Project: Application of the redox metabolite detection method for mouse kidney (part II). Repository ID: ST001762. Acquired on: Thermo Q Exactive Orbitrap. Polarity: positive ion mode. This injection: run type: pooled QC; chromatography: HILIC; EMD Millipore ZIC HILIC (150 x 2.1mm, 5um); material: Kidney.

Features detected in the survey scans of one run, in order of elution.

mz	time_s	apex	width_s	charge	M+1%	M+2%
127.086	564	1.6e5	9	-	-	-
304.248	564	1.6e5	46	-	-	-
537.165	564	1.6e5	41	-	-	-
313.143	564	1.3e5	21	-	-	-
191.103	564	1.0e5	9	-	-	-
151.112	564	8.8e4	15	-	-	-
342.140	565	9.2e5	12	1	16	-
277.139	565	6.3e5	16	-	-	-
169.058	565	6.3e5	19	-	-	-
173.092	565	5.2e5	15	-	-	-
237.108	565	4.4e5	16	-	-	-
537.042	565	3.6e5	21	-	-	-
191.066	565	2.7e5	18	-	-	-
696.142	565	2.1e5	9	-	-	-
704.578	565	2.0e5	10	-	-	-
242.113	565	1.9e5	10	-	-	-
544.457	565	1.6e5	25	-	-	-
313.114	565	1.5e5	9	-	-	-
235.128	565	1.4e5	10	-	-	-
134.064	565	1.4e5	6	-	-	-
268.085	565	1.3e5	7	-	-	-
407.269	565	1.2e5	18	-	-	-
464.373	565	1.1e5	13	-	-	-
495.138	565	9.8e4	7	-	-	-
139.112	565	9.6e4	21	-	-	-
186.087	567	6.5e5	13	-	-	-
219.195	567	1.8e5	31	-	-	-
244.165	567	1.5e5	10	-	-	-
129.139	567	1.4e5	9	-	-	-
373.171	567	9.9e4	18	-	-	-
160.133	567	8.9e4	9	-	-	-
230.113	568	9.0e5	13	-	-	-
155.043	568	4.0e5	13	-	-	-
356.156	568	3.0e5	13	-	-	-
221.113	568	3.0e5	12	-	-	-
337.142	568	2.7e5	16	-	-	-
169.986	568	2.4e5	15	-	-	-
308.097	568	1.8e5	15	-	-	-
339.264	568	1.8e5	27	-	-	-
480.083	568	1.4e5	12	-	-	-
473.120	568	1.3e5	12	-	-	-
185.032	568	1.1e5	12	-	-	-
326.108	570	8.6e5	13	1	16	-
249.108	570	4.7e5	28	-	-	-
255.095	570	4.6e5	10	-	-	-
232.043	570	3.5e5	12	-	-	-
290.087	570	2.5e5	12	-	-	-
284.196	570	2.2e5	21	-	-	-
271.069	570	2.2e5	9	-	-	-
377.050	570	2.1e5	13	-	-	-
888.649	570	2.0e5	25	-	-	-
214.032	570	1.9e5	10	-	-	-
202.071	570	1.6e5	16	-	-	-
246.181	570	1.5e5	9	-	-	-
238.092	570	1.4e5	9	-	-	-
272.124	570	1.0e5	15	-	-	-
240.142	570	9.5e4	13	-	-	-
325.143	570	9.1e4	12	-	-	-
309.165	570	8.9e4	15	-	-	-
146.980	571	3.8e5	170	-	-	-
348.090	571	3.5e5	15	-	-	-
165.088	571	3.2e5	27	-	-	-
382.077	571	2.0e5	15	-	-	-
502.065	571	1.8e5	10	-	-	-
281.096	571	1.8e5	15	-	-	-
91.058	571	1.5e5	13	-	-	-
264.127	571	1.4e5	16	-	-	-
199.169	571	1.3e5	19	-	-	-
291.095	571	1.3e5	7	-	-	-
147.113	571	1.2e5	19	-	-	-
278.124	571	1.2e5	13	-	-	-
313.175	571	9.6e4	9	-	-	-
364.186	571	9.3e4	10	-	-	-
361.135	571	8.3e4	6	-	-	-
365.105	573	4.6e5	13	-	-	-
382.123	573	1.1e5	9	-	-	-
260.074	573	1.1e5	7	-	-	-
356.181	573	9.5e4	13	-	-	-
381.080	573	8.5e4	12	-	-	-
330.080	573	7.4e4	7	-	-	-
371.042	574	9.6e5	15	-	-	-
170.092	574	8.6e5	38	-	-	-
361.100	574	6.0e5	12	-	-	-
372.151	574	4.2e5	12	-	-	-
204.134	574	3.8e5	13	-	-	-
110.071	574	2.1e5	25	-	-	-
368.425	574	1.7e5	22	-	-	-
249.096	574	1.6e5	6	-	-	-
241.079	574	1.6e5	10	-	-	-
231.134	574	1.5e5	16	-	-	-
290.134	574	1.5e5	15	-	-	-
450.061	574	1.4e5	16	-	-	-
329.193	574	1.4e5	12	-	-	-
888.982	574	1.3e5	16	-	-	-
285.155	574	1.2e5	18	-	-	-
305.134	574	1.2e5	15	-	-	-
240.604	574	1.1e5	9	-	-	-
303.155	574	1.1e5	12	-	-	-
267.109	574	1.0e5	12	-	-	-
139.050	574	1.0e5	16	-	-	-
275.160	576	6.3e5	13	-	-	-
192.024	576	5.9e5	12	-	-	-
228.098	576	4.3e5	12	-	-	-
168.044	576	3.6e5	16	-	-	-
297.144	576	2.9e5	13	-	-	-
285.105	576	2.9e5	13	-	-	-
247.165	576	2.5e5	13	-	-	-
333.165	576	2.4e5	12	-	-	-
198.089	576	2.1e5	12	-	-	-
285.090	576	1.9e5	12	-	-	-
792.589	576	1.8e5	12	-	-	-
172.116	576	1.6e5	114	-	-	-
317.171	576	1.5e5	10	-	-	-
118.055	576	1.5e5	24	-	-	-
172.152	576	1.5e5	25	-	-	-
473.161	576	1.4e5	9	-	-	-
310.176	576	1.4e5	19	-	-	-
250.051	576	1.2e5	12	-	-	-
276.119	576	1.1e5	13	-	-	-
132.102	576	7.9e4	10	-	-	-
82.014	576	7.6e4	13	-	-	-
326.171	577	6.2e5	13	1	24	-
301.150	577	5.2e5	24	-	-	-
87.044	577	4.9e5	18	-	-	-
439.142	577	4.4e5	12	-	-	-
148.108	577	4.2e5	16	-	-	-
113.000	577	4.1e5	15	-	-	-
273.155	577	3.1e5	10	-	-	-
289.175	577	3.0e5	13	-	-	-
186.016	577	2.7e5	9	-	-	-
822.434	577	2.4e5	16	-	-	-
234.077	577	1.9e5	21	-	-	-
337.089	577	1.6e5	12	-	-	-
286.176	577	1.5e5	16	-	-	-
172.072	577	1.5e5	16	-	-	-
317.082	577	1.3e5	9	-	-	-
373.039	577	1.3e5	15	-	-	-
245.006	577	1.3e5	18	-	-	-
301.187	577	1.2e5	12	-	-	-
374.203	577	1.2e5	6	-	-	-
193.143	577	9.9e4	18	-	-	-
687.147	577	9.5e4	7	-	-	-
363.169	579	9.3e5	13	1	20	-
288.119	579	6.8e5	16	1	16	-
194.058	579	6.3e5	12	-	-	-
266.123	579	5.4e5	13	-	-	-
86.060	579	4.9e5	16	-	-	-
148.012	579	4.6e5	12	-	-	-
288.105	579	4.0e5	12	-	-	-
703.575	579	3.7e5	86	-	-	-
428.079	579	3.0e5	22	-	-	-
471.104	579	3.0e5	10	-	-	-
480.114	579	2.7e5	9	-	-	-
734.569	579	2.3e5	114	1	65	-
228.111	579	1.9e5	12	-	-	-
245.113	579	1.8e5	16	-	-	-
592.106	579	1.8e5	7	-	-	-
564.213	579	1.3e5	10	-	-	-
304.016	579	8.7e4	9	-	-	-
347.085	580	6.1e5	10	-	-	-
548.142	580	4.8e5	15	-	-	-
570.124	580	4.5e5	10	-	-	-
347.156	580	4.2e5	12	-	-	-
314.182	580	3.9e5	16	-	-	-
194.085	580	3.9e5	173	-	-	-
131.034	580	3.8e5	12	-	-	-
261.155	580	3.3e5	12	-	-	-
260.027	580	3.2e5	13	-	-	-
408.162	580	2.9e5	13	-	-	-
227.034	580	2.8e5	13	-	-	-
568.185	580	2.7e5	15	-	-	-
401.063	580	2.5e5	7	-	-	-
393.039	580	2.5e5	10	-	-	-
458.213	580	2.4e5	12	-	-	-
226.038	580	2.0e5	16	-	-	-
182.165	580	1.5e5	21	-	-	-
235.169	580	1.4e5	24	-	-	-
155.107	580	1.2e5	24	-	-	-
320.145	580	1.0e5	18	-	-	-
149.057	582	1.0e6	16	-	-	-
154.074	582	8.5e5	13	-	-	-
331.111	582	8.2e5	12	-	-	-
329.148	582	5.8e5	18	-	-	-
152.049	582	4.6e5	13	-	-	-
116.107	582	3.9e5	34	-	-	-
176.055	582	2.9e5	25	-	-	-
338.182	582	2.8e5	15	-	-	-
475.083	582	2.3e5	10	-	-	-
440.198	582	2.3e5	9	-	-	-
249.054	582	2.0e5	13	-	-	-
359.192	582	1.7e5	15	-	-	-
806.568	582	1.4e5	13	-	-	-
128.107	582	1.1e5	24	-	-	-
295.113	582	1.0e5	9	-	-	-
274.103	582	9.4e4	18	-	-	-
254.019	583	9.4e5	10	-	-	-
218.067	583	6.3e5	16	-	-	-
333.116	583	6.2e5	12	-	-	-
222.079	583	5.5e5	15	-	-	-
562.096	583	4.5e5	13	-	-	-
822.309	583	3.2e5	15	-	-	-
311.160	583	3.0e5	13	-	-	-
668.156	583	2.6e5	7	-	-	-
427.151	583	2.4e5	12	-	-	-
690.136	583	2.0e5	19	-	-	-
226.084	583	2.0e5	21	-	-	-
186.007	583	1.8e5	13	-	-	-
161.128	583	1.7e5	19	-	-	-
524.185	583	1.7e5	6	-	-	-
85.028	583	1.5e5	13	-	-	-
340.028	585	4.8e5	21	-	-	-
320.036	585	4.2e5	16	-	-	-
98.984	585	3.3e5	6	-	-	-
353.108	585	2.6e5	9	-	-	-
629.136	585	2.4e5	12	-	-	-
402.143	585	1.7e5	19	-	-	-
822.935	585	1.7e5	13	-	-	-
204.018	585	1.5e5	13	-	-	-
346.197	586	3.5e5	19	-	-	-
395.161	586	2.7e5	16	-	-	-
255.134	586	2.2e5	16	-	-	-
646.174	586	2.1e5	9	-	-	-
217.060	586	1.8e5	15	-	-	-
77.043	586	1.7e5	16	-	-	-
538.134	586	1.6e5	6	-	-	-
405.145	586	1.2e5	7	-	-	-
119.058	588	9.0e5	18	-	-	-
262.103	588	5.0e5	13	-	-	-
423.075	588	4.8e5	9	-	-	-
118.056	588	4.4e5	13	-	-	-
156.042	588	3.6e5	15	-	-	-
186.149	588	1.3e5	25	-	-	-
110.057	588	1.1e5	12	-	-	-
720.125	589	8.1e5	12	-	-	-
417.186	589	6.5e5	13	-	-	-
339.108	589	6.2e5	10	-	-	-
710.116	589	5.0e5	12	-	-	-
184.095	589	4.6e5	10	-	-	-
285.119	589	4.6e5	16	-	-	-
184.055	589	4.4e5	15	-	-	-
222.029	589	3.9e5	18	-	-	-
184.089	589	3.6e5	18	-	-	-
775.134	589	3.4e5	12	-	-	-
184.044	589	3.3e5	12	-	-	-
742.107	589	2.7e5	15	-	-	-
409.154	589	2.7e5	15	-	-	-
242.059	589	2.2e5	13	-	-	-
516.153	589	2.0e5	15	-	-	-
505.107	589	1.8e5	12	-	-	-
71.073	589	1.8e5	7	-	-	-
582.211	589	1.7e5	7	-	-	-
158.045	589	1.5e5	9	-	-	-
149.117	589	1.3e5	37	-	-	-
195.102	589	1.3e5	35	-	-	-
427.106	590	9.5e5	10	-	-	-
421.111	590	5.6e5	13	-	-	-
101.035	590	5.3e5	18	-	-	-
252.107	590	2.7e5	18	-	-	-
500.243	590	1.6e5	12	-	-	-
151.096	590	1.3e5	9	-	-	-
271.103	592	7.4e5	18	-	-	-
306.075	592	5.4e5	18	-	-	-
113.107	592	3.3e5	111	-	-	-
483.054	592	3.2e5	16	-	-	-
86.096	592	3.2e5	18	-	-	-
187.001	592	2.7e5	16	-	-	-
743.145	592	2.4e5	12	-	-	-
232.986	592	2.3e5	15	-	-	-
306.129	592	1.9e5	30	-	-	-
407.115	592	1.8e5	10	-	-	-
248.053	592	1.5e5	7	-	-	-
80.973	592	1.2e5	15	-	-	-
139.018	592	1.2e5	66	-	-	-
171.099	592	1.1e5	22	-	-	-
298.096	593	9.9e5	18	1	17	-
412.113	593	8.0e5	15	-	-	-
230.991	593	6.8e5	13	-	-	-
263.049	593	4.8e5	18	-	-	-
582.060	593	3.5e5	16	-	-	-
631.113	593	2.3e5	12	-	-	-
214.082	593	2.2e5	15	-	-	-
71.073	593	2.0e5	7	-	-	-
182.165	593	1.6e5	79	-	-	-
447.347	593	1.5e5	11	-	-	-
527.051	595	1.0e6	19	1	26	-
292.113	595	8.9e5	15	1	12	-
74.024	595	4.9e5	15	-	-	-
531.137	595	4.8e5	16	-	-	-
144.065	595	4.1e5	17	-	-	-
111.092	595	2.8e5	120	-	-	-
139.055	595	2.2e5	13	-	-	-
279.159	595	2.2e5	71	-	-	-
410.058	595	2.2e5	10	-	-	-
184.006	596	9.7e5	12	-	-	-
499.240	596	7.6e5	12	-	-	-
391.284	596	3.0e5	111	-	-	-
116.071	596	2.8e5	15	-	-	-
320.074	596	2.1e5	13	-	-	-
114.066	596	1.8e5	9	-	-	-
329.181	596	1.7e5	9	-	-	-
368.425	596	1.3e5	31	-	-	-
115.123	596	1.2e5	9	-	-	-
184.085	598	8.1e5	17	-	-	-
184.138	598	7.5e5	20	-	-	-
190.047	598	5.3e5	13	-	-	-
345.034	598	5.0e5	9	-	-	-
345.105	598	4.4e5	15	-	-	-
611.102	598	2.5e5	12	-	-	-
643.092	598	2.2e5	6	-	-	-
364.073	598	2.0e5	11	-	-	-
296.160	598	1.9e5	9	-	-	-
416.054	598	1.8e5	11	-	-	-
399.235	598	1.8e5	14	-	-	-
215.114	598	1.3e5	15	-	-	-
384.035	598	1.3e5	7	-	-	-
518.130	598	1.3e5	7	-	-	-
130.086	598	7.4e4	9	-	-	-
356.086	599	4.9e5	9	-	-	-
328.124	599	3.6e5	18	-	-	-
250.998	599	3.0e5	13	-	-	-
367.016	599	2.4e5	9	-	-	-
314.096	599	1.7e5	12	-	-	-
253.008	599	1.5e5	12	-	-	-
388.998	599	1.3e5	7	-	-	-
172.153	599	1.1e5	9	-	-	-
124.059	599	1.1e5	27	-	-	-
151.112	599	8.8e4	13	-	-	-
218.150	601	8.6e5	17	-	-	-
336.140	601	3.1e5	12	-	-	-
302.063	601	2.4e5	18	-	-	-
622.033	601	2.2e5	9	-	-	-
97.028	601	2.1e5	10	-	-	-
458.080	601	2.1e5	7	-	-	-
468.017	601	2.0e5	18	-	-	-
321.165	601	1.9e5	14	-	-	-
315.129	601	1.9e5	14	-	-	-
544.457	601	1.8e5	88	-	-	-
216.985	601	1.7e5	12	-	-	-
381.186	601	1.4e5	15	-	-	-
450.005	601	1.3e5	7	-	-	-
450.019	603	8.7e5	15	1	12	-
250.092	603	6.5e5	15	-	-	-
310.113	603	6.0e5	17	-	-	-
218.078	603	4.5e5	9	-	-	-
339.070	603	3.1e5	14	-	-	-
482.198	603	2.8e5	12	-	-	-
497.115	603	2.4e5	13	-	-	-
855.066	603	2.3e5	8	-	-	-
284.052	603	2.2e5	19	-	-	-
497.057	603	2.1e5	9	-	-	-
519.039	603	2.0e5	8	-	-	-
307.150	603	1.8e5	16	-	-	-
145.061	603	1.8e5	14	-	-	-
302.182	603	1.8e5	15	-	-	-
749.281	603	1.6e5	10	-	-	-
293.098	603	1.5e5	9	-	-	-
508.109	603	1.4e5	14	-	-	-
464.373	603	1.3e5	69	-	-	-
491.032	603	1.3e5	12	-	-	-
353.170	603	1.3e5	7	-	-	-
358.136	603	1.2e5	12	-	-	-
506.013	603	1.1e5	9	-	-	-
146.045	603	1.0e5	13	-	-	-
517.429	603	1.0e5	30	-	-	-
272.124	603	9.3e4	12	-	-	-
294.027	603	9.1e4	12	-	-	-
209.077	603	8.1e4	11	-	-	-
164.055	605	4.9e5	16	-	-	-
246.156	605	3.8e5	30	-	-	-
238.092	605	2.7e5	17	-	-	-
246.145	605	1.4e5	12	-	-	-
342.070	605	1.4e5	15	-	-	-
243.109	605	1.4e5	12	-	-	-
752.071	605	1.4e5	9	-	-	-
388.181	605	1.3e5	27	-	-	-
457.169	605	1.2e5	17	-	-	-
337.079	607	9.5e5	13	1	11	-
212.043	607	9.0e5	13	-	-	-
249.063	607	8.4e5	14	-	-	-
348.213	607	6.4e5	17	1	15	-
281.149	607	5.9e5	15	1	10	-
210.061	607	5.1e5	25	-	-	-
360.150	607	4.9e5	25	-	-	-
84.044	607	3.6e5	9	-	-	-
97.028	607	2.8e5	15	-	-	-
216.098	607	2.2e5	17	-	-	-
213.016	607	1.7e5	24	-	-	-
483.150	607	1.6e5	12	-	-	-
308.127	607	1.4e5	14	-	-	-
309.165	607	9.4e4	9	-	-	-
320.053	607	8.9e4	11	-	-	-
774.053	607	8.8e4	9	-	-	-
646.041	607	8.3e4	9	-	-	-
315.058	609	9.7e5	13	-	-	-
630.071	609	7.9e5	15	1	23	-
420.163	609	6.4e5	28	-	-	-
347.025	609	6.2e5	15	-	-	-
202.107	609	5.2e5	13	-	-	-
345.142	609	4.4e5	13	-	-	-
112.050	609	3.6e5	17	-	-	-
